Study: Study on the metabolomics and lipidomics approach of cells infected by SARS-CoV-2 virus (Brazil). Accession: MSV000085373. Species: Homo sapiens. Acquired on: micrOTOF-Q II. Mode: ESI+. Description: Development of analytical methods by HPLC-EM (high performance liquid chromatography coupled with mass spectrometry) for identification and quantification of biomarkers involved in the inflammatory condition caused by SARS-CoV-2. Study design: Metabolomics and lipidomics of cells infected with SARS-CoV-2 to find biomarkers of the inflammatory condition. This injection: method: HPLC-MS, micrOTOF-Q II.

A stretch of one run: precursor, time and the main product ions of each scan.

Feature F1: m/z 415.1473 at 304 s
strong (>30%): 94.0613 102.0388 122.0573 372.1940
medium (5-30%): 99.0221 100.0199 103.0399 107.0832 112.0255 114.0325 118.0602 119.0740 121.0712 126.0385 127.0211 154.0875 230.0823 373.1898

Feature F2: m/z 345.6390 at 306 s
strong (>30%): 112.0982 258.0275 302.0197
medium (5-30%): 99.0862 101.0591 111.0991 121.0892 129.9936 130.9605 145.9789 148.9772 156.0791 189.0204 253.0500 271.0175 275.0474 303.0240 340.1765

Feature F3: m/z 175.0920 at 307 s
strong (>30%): 102.0319
medium (5-30%): 71.9217 103.0293

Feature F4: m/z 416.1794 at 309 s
strong (>30%): 94.0609 102.0354 121.0640 122.0614 126.0345 154.0846 372.1977
medium (5-30%): 93.0525 95.0669 99.0204 100.0173 101.0647 112.0222 114.0340 119.0709 120.0762 175.0921 373.1957

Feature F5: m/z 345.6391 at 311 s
strong (>30%): 112.0971 302.0217
medium (5-30%): 97.0777 99.0914 102.0360 102.0956 104.0269 111.0932 113.9571 114.0348 114.9674 148.0635 154.0181 156.9876 258.0338 285.1053 300.0244 303.0263

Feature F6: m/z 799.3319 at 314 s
strong (>30%): 372.1964 373.2026
medium (5-30%): 374.1988 384.1589 385.1580
weak (<5%): 102.0378 373.3489

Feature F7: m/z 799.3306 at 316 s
strong (>30%): 372.1943 373.1993
medium (5-30%): 374.1975 384.1573 385.1637
weak (<5%): 94.0563 102.0346 123.0576 154.0800 386.1614 417.1855

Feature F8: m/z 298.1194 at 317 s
strong (>30%): 103.0419 283.1797
medium (5-30%): 97.0030 99.0109 102.0471 104.0403 109.1283 110.0082 117.0594 122.0548 126.0842 131.0589 133.0894 134.0832 138.0284 165.1060 255.1364 284.1641

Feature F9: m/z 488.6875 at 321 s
strong (>30%): 297.1540 312.1172 339.1295 466.7400
medium (5-30%): 102.0620 113.9587 114.0258 122.0793 268.1654 269.1530 324.0211 346.0048 353.3502 358.6903 365.2004 391.0747 448.0735 463.2165

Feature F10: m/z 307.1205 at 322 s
strong (>30%): 305.1575
medium (5-30%): 93.0570 98.0012 111.0273 120.0700 121.0376 122.0593 123.0546 151.9737 269.0381 285.0386
weak (<5%): 295.9021 303.8782

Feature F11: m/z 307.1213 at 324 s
strong (>30%): 305.1553
medium (5-30%): 94.0581 96.0408 102.0422 104.9988 111.0560 114.0350 129.0584 132.0527
weak (<5%): 220.9943

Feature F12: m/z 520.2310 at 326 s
strong (>30%): 327.2004 344.1868 368.1307
medium (5-30%): 100.0163 137.0563 328.2036 345.1819 346.1893 369.1381
weak (<5%): 133.0761 271.1067 282.1190 313.1528 329.1639

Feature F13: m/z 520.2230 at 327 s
strong (>30%): 344.1845 520.2188
medium (5-30%): 327.2011 345.1906 368.1346
weak (<5%): 122.0606 133.0850 136.0499 137.0627 143.0479 151.0741 267.0900 286.1259 298.1115 301.1450 313.1460 328.2030 369.1440

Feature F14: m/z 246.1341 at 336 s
strong (>30%): 104.0478
medium (5-30%): 94.0609 105.0509
weak (<5%): 159.0898 204.1165 228.1136

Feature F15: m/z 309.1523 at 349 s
strong (>30%): 103.0398 268.1088 270.1223
medium (5-30%): 98.0521 105.0694 106.0579 111.0686 118.0604 119.0581 121.0777 127.0551 137.0480 139.0874 148.0589 167.0924 262.1255 277.1850 280.1000

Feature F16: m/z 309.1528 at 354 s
strong (>30%): 103.0396
medium (5-30%): 96.0686 99.0370 102.0368 103.9860 106.0743 117.0536 121.0828 139.0716 183.0713 267.1300 268.0082 268.0938 270.1145 286.0278 295.1443
weak (<5%): 79.9532 147.8908

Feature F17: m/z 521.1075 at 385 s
strong (>30%): 109.0439 345.0812 521.1137
medium (5-30%): 327.0640 346.0817 347.0786 519.1138
weak (<5%): 110.0486 123.0223 286.0407 297.0588 299.0646 315.0686 342.0851 344.0808 348.0849 503.3132 518.1068

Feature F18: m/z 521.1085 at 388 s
strong (>30%): 109.0454 345.0795 521.1118
medium (5-30%): 123.0233 327.0633 346.0823 347.0765 518.1099 519.1144
weak (<5%): 110.0461 297.0611 298.0700 299.0588 315.0700 329.0669 342.0815 344.0813 503.3119

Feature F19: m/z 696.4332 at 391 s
strong (>30%): 679.4066 696.4404
medium (5-30%): 133.0869 309.1890 315.0819 573.3251 680.4105 681.4132
weak (<5%): 117.0883 293.0949 347.0159 358.1941 397.2448 441.2644 459.2722 551.1365 591.3446 635.3689

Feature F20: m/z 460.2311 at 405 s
strong (>30%): 103.0365
medium (5-30%): 133.0902 279.1443 341.1797 397.2010 443.2023 460.2348
weak (<5%): 104.0401 297.0580 339.1934 340.1993 346.0233 398.2292

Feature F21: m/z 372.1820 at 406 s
strong (>30%): 103.0376 309.1564
medium (5-30%): 104.0383 115.0707 121.0492 147.0866 151.0759 256.7171 279.1506 280.1397 283.0436 298.1620 306.1374 310.1673 313.0536 355.1639 370.1295 370.2403

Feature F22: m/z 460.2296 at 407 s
strong (>30%): 103.0377
medium (5-30%): 147.0807 279.1487 297.1462 323.1642 339.2146 341.1794 367.2002 397.2077 398.2058 443.2128 460.2349
weak (<5%): 119.0723 302.0287 353.1649 425.1837 444.2112

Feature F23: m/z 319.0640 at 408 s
strong (>30%): 319.0649
weak (<5%): 97.0357 117.0553 122.0378 123.0351 139.0631 247.0849 258.0424 259.0486 260.0417 273.0685 274.1508 274.2408 275.0571 283.0351 285.0606 303.0777 317.2160

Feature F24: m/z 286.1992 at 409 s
strong (>30%): 286.2012
medium (5-30%): 103.0439 104.0578 107.0456 109.0688 117.0618 258.1188 259.0816 284.3049
weak (<5%): 97.1061 188.1461 224.8446

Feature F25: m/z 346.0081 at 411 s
strong (>30%): 112.0972 299.0469 302.0241 344.0796
medium (5-30%): 97.0704 99.0889 109.0564 111.0873 115.9758 122.0360 123.0407 127.0447 156.9883 258.0253 301.0576 303.0182 327.0624 327.1547

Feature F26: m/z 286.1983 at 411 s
strong (>30%): 286.1956
medium (5-30%): 48.9215 97.0928 103.0353 117.0810 125.0911 166.0710 268.1878 270.1666
weak (<5%): 93.0120 150.0231 246.9967

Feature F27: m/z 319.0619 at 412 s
strong (>30%): 319.0648
medium (5-30%): 117.0501 303.0665
weak (<5%): 90.0471 94.0598 95.0554 109.0462 113.0571 115.0358 119.0909 255.0780 261.0387 273.0464 274.0618 275.0776 275.1589 276.0819 290.1055

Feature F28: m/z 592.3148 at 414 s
strong (>30%): 103.0369 279.1470 529.2926 575.2967 576.3003 592.3060
medium (5-30%): 104.0450 131.0675 133.0830 273.1200 295.1718 297.1520 298.1752 323.1672 324.1641 363.0053 367.1905 499.2616

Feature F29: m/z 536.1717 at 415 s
strong (>30%): 350.1147
medium (5-30%): 99.0846 106.0640 114.0313 115.0470 123.0279 143.0827 297.0620 333.0974 342.0761 351.1245 352.1099 358.0648 359.0561 394.1104 474.1646 517.3084 534.1238

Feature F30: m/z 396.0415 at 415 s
strong (>30%): 99.0869 304.1084 377.0841 394.1081
medium (5-30%): 99.0167 105.0768 106.0807 107.0518 113.0366 114.0384 267.1069 282.8292 315.1104 350.1269 350.1768 351.1076 358.9982 389.1457

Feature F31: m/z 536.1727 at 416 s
strong (>30%): 350.1162
medium (5-30%): 99.0879 103.0335 106.0639 114.0379 115.0508 123.0248 143.0838 304.1171 333.0945 351.1209 359.0557 360.0721 361.0560 376.0980 394.1081 474.1868 534.1121

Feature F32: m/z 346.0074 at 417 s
strong (>30%): 109.0424 112.0990 302.0190 303.0236 344.0856
medium (5-30%): 97.0690 98.0782 98.9848 120.9708 123.0304 141.0182 164.0190 170.0476 258.0254 262.0798 281.0890 299.0571 327.1447

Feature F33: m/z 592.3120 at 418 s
strong (>30%): 103.0354 323.1730 367.1999 575.2900 592.3204
medium (5-30%): 104.0389 117.0877 122.0509 139.0545 279.1573 385.2077 412.2468 429.2142 471.2885 529.2904 575.4511 576.2651 577.3047

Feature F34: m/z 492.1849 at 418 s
strong (>30%): 350.1180
medium (5-30%): 103.0382 114.0320 115.0481 131.0399 132.0837 134.0570 143.0796 147.0882 279.1158 304.0933 307.1138 351.1126 352.1037 364.2148 449.6565 474.2571 490.3319

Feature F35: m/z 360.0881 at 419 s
strong (>30%): 360.0905
medium (5-30%): 123.0227 273.0585 275.0574
weak (<5%): 117.0603 177.0297 259.0404 274.0573 287.0625 288.0739 289.0712 297.0497 299.0588 315.0722 331.0616 332.0936 342.0845 358.2075

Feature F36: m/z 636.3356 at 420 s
strong (>30%): 103.0355 132.0655 293.0986
medium (5-30%): 104.0538 143.0759 160.0572 189.0636 279.1363 291.1516 294.1125 299.0138 309.1837 330.1979 347.0160 394.0717 479.0958 619.3239 620.3807

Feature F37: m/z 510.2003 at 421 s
strong (>30%): 99.0862 106.0635 307.1136 324.1389 350.1219 438.2019
medium (5-30%): 100.0680 101.0882 107.0638 112.0932 115.0599 133.0840 274.2205 277.1410 302.0435 304.1044 326.1486 353.1435

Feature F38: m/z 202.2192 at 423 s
strong (>30%): 100.1082 142.1604
medium (5-30%): 102.0870 137.0993 143.1645 146.1511
weak (<5%): 98.0853 101.1141 102.9415

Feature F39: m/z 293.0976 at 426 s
strong (>30%): 102.0480 114.0520 132.0639 293.1000
medium (5-30%): 115.9607 128.0373 133.0781 160.0572 161.0679 162.0521
weak (<5%): 174.9742

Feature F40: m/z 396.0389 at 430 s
strong (>30%): 98.9645 114.0349 116.0361 117.0554 118.0766 281.1276 294.1055 300.0206 304.1151 350.1074 368.0562
medium (5-30%): 67.0813 317.0465 323.6589 330.0789 338.1316 393.0895 394.1960

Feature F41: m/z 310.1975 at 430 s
strong (>30%): 310.1979
medium (5-30%): 86.0292 91.0514 93.0213 97.0646 107.0874 118.0568 155.0744 251.1279 277.0210 295.2101
weak (<5%): 90.9769 105.0535 106.9720 121.0217 270.0572 291.1871

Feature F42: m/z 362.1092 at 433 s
strong (>30%): 120.0765 298.1548 302.0184 346.0108 360.0857
medium (5-30%): 93.0628 97.0658 100.0166 111.0849 112.0995 136.0765 150.0884 166.0967 261.0369 268.1023 275.0623 285.0540 289.0534

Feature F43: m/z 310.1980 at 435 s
strong (>30%): 310.2018
medium (5-30%): 93.0618 103.0680 111.0385 122.1107 131.1127 144.9635 149.1038 248.2641 251.1339 268.0899 301.0875
weak (<5%): 107.0513 110.8705 121.0951 255.2682 262.2056 288.0699

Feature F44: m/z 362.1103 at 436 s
strong (>30%): 112.0957 302.0234 346.0057 362.1113
medium (5-30%): 111.0858 120.0765 134.0452 258.0258 268.1146 273.0674 275.0592 298.1558 299.0567 299.1424 300.0262 303.0270 316.0618 360.0853

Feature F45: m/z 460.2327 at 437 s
strong (>30%): 103.0368 346.0139 443.2049
medium (5-30%): 97.0591 121.0771 138.0879 147.0630 297.1412 302.0234 312.0652 323.1715 339.1911 361.1160 367.1986 385.2192 394.0985 397.2164 444.2165

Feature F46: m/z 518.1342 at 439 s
strong (>30%): 114.0357 115.0496 143.0868 324.0693 342.0793
medium (5-30%): 140.0462 160.0419 262.0970 274.1146 275.1230 288.0903 297.0513 298.0475 304.0605 325.0840 326.0670 343.0831 344.0717

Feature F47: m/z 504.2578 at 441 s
strong (>30%): 103.0354 326.0862 328.0836 502.1134
medium (5-30%): 99.0729 126.0355 291.1116 295.1684 313.1083 325.9789 327.0851 329.0947 339.1947 361.2558 383.3108 384.2197 429.2567 487.2520

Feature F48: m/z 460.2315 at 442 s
strong (>30%): 103.0392 346.0072
medium (5-30%): 112.0950 125.9985 273.0632 279.1435 293.0616 296.1368 302.0274 323.1595 324.1610 339.2061 355.2631 367.1882 378.1081 397.2268 441.1898 443.2169

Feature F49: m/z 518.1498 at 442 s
strong (>30%): 115.0504 143.0821 324.0698 326.0673 342.0762
medium (5-30%): 114.0321 144.0866 195.9333 297.0760 298.0693 302.0203 305.0715 325.0723 327.0488 343.0754 344.0710 344.1712 346.9976

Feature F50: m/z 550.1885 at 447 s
strong (>30%): 103.0392 333.0871 376.0950 408.1189
medium (5-30%): 106.0620 114.0451 115.0482 143.0828 274.1203 279.1513 305.0888 349.0527 350.1127 409.1149 474.1916 485.2586 531.2546 548.2959

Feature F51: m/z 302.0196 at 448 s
strong (>30%): 95.0020 300.1090
medium (5-30%): 132.1005

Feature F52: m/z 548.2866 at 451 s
strong (>30%): 103.0316 333.0967 408.1166 548.2852
medium (5-30%): 115.0809 132.0427 143.0862 160.0408 323.1692 339.2097 359.2274 376.0908 377.0963 409.1393 427.2862 455.2412 485.2643 531.2662

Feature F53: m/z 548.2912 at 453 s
strong (>30%): 103.0332 143.0783 323.1700 408.1187 485.2567 531.2594 532.2732 548.2889
medium (5-30%): 137.0788 279.1325 302.0221 324.0268 345.9944 353.1736 376.1263 414.3045 473.2446 513.7393

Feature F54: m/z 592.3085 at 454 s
strong (>30%): 103.0367 130.0450 302.0057 303.0556 324.1712 338.0602 339.1928 341.2233 367.1770 385.3125 428.4203 449.9273 460.0312 473.2534 503.3320 509.9424 529.2870 575.2891

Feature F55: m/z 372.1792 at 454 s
strong (>30%): 103.0378
medium (5-30%): 112.0342 141.0520 147.0904 272.0259 279.0595 279.1526 281.1512 283.0947 297.0631 299.1906 309.1465 311.0631 313.1454 324.1332 329.1560 355.0601 370.1493

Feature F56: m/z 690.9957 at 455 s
strong (>30%): 303.0192 306.0694 310.0359 310.1853 315.1029 341.1061 344.0716 346.0016 396.0351 460.8948 513.3349 541.0442 560.3143 573.0754 590.3390 603.0374 645.0280 647.0239

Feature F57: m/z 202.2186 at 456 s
strong (>30%): 142.1561
medium (5-30%): 100.1117 101.1084 118.0871 129.0687 132.9517 143.1632
weak (<5%): 100.9412 114.9522 142.0908

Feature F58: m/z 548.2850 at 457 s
strong (>30%): 103.0327 408.1311 531.2699
medium (5-30%): 109.1052 118.0343 123.0945 163.0923 219.9637 279.1493 302.0144 323.1723 336.2390 337.9787 346.0134 383.2258 485.2560 486.2558 487.2801

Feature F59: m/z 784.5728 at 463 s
strong (>30%): 784.5786
medium (5-30%): 125.0004 130.0588 272.1315 285.1407 292.1346 301.0339 315.1009 322.1706 355.1268 370.0534 385.2737 443.2435 453.3697 509.8869 525.9911 642.9818 671.4120

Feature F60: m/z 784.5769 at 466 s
strong (>30%): 784.5760
medium (5-30%): 106.0663 110.0706 124.9941 129.1029 194.2140 267.2391 324.6788 342.1579 399.2281 422.1544 526.2568 527.5980 563.1476 566.2854 615.7883 619.9630 766.3470

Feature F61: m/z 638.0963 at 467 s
strong (>30%): 293.0961
medium (5-30%): 103.0301 114.0536 132.0722 294.0972 302.0089 525.3081 619.3297 636.3514
weak (<5%): 102.0528 279.1359 285.0115 295.0944 341.1726 346.0914 433.2008 441.2330 556.2413

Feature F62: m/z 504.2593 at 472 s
strong (>30%): 103.0358 361.2789 441.2323
medium (5-30%): 102.0264 111.0205 119.0660 249.1915 279.2467 287.1357 328.1023 329.0853 333.0979 339.7210 346.0065 365.2573 392.1259 487.2333 502.1020

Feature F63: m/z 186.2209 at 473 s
strong (>30%): 130.1608 186.2182
medium (5-30%): 74.9046 97.0385 131.1609

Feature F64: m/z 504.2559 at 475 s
strong (>30%): 103.0366
medium (5-30%): 89.0426 95.0086 95.0649 276.0129 291.1149 297.1436 311.0749 323.1750 327.0914 328.0739 346.0205 385.1932 411.8972 441.2382 487.2243 502.1037 504.2585

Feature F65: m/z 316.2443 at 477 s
strong (>30%): 85.9689 109.1125 144.0961 155.1502 257.0717 257.1862 258.0704 269.1276 273.0408 273.2163 279.2154 280.2703 298.1654 299.0985 314.1120 314.2359
medium (5-30%): 216.0729 314.3431

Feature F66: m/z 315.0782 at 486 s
strong (>30%): 315.0815
weak (<5%): 93.0055 107.0917 107.9420 115.0559 132.8460 134.0287 135.0498 176.0735 256.9085 277.0975 283.3536 292.9048 295.2292 297.2496 299.1283 312.7283 313.1300

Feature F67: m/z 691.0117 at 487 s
strong (>30%): 124.9938 320.0056 328.0815 328.2287 344.0512 346.0163 349.0114 429.1978 459.3426 530.2197 574.0316 585.0055 603.0441 620.3469 647.0075 647.3078 667.2820
medium (5-30%): 402.0212

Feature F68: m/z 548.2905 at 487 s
strong (>30%): 103.0333 485.2668 531.2772 548.2910
medium (5-30%): 120.0440 147.0601 271.0862 303.0821 311.0740 345.9985 365.9706 374.9447 389.3044 389.9918 399.2222 446.4075 467.1929 482.0113

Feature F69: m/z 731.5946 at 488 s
strong (>30%): 731.5917
medium (5-30%): 98.9799 104.0981 125.0016 326.0473 339.2881 346.0235 354.9280 451.9695 453.9098 483.1909 590.5894 669.0156 690.4286 691.9935 713.0196 714.0062 729.5657

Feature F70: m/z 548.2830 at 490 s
strong (>30%): 103.0405 346.0061 485.2790 531.2543 548.2806
medium (5-30%): 144.0893 147.0600 279.1367 295.1706 313.0499 324.1968 367.1936 368.0172 407.2632 411.2170 429.2316 446.0808 533.3036

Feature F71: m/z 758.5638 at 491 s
strong (>30%): 758.5732
medium (5-30%): 100.9853 124.9939 126.0652 129.0682 184.0774 283.1472 293.0894 317.0784 321.1401 356.0621 378.1483 412.0504 427.1161 617.5576 642.0037 684.0045 756.5612

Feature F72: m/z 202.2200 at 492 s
strong (>30%): 100.1143 142.1585
medium (5-30%): 102.0855 129.1555 155.9808 158.1843 159.1918

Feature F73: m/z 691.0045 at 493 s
strong (>30%): 290.0765 345.9944 368.0109 549.4847 586.0159 587.7855 647.0289 648.0291
medium (5-30%): 289.1699 333.0991 334.9989 343.2676 345.1557 392.9731 508.9382 548.5220 593.0814 688.3414

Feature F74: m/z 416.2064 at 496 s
strong (>30%): 103.0336 353.1817 399.1746
medium (5-30%): 99.0294 100.0244 113.0615 141.0640 160.0651 277.1300 279.1180 295.1845 300.0353 335.1491 358.1794 362.0623 370.0377 372.1855 376.9755
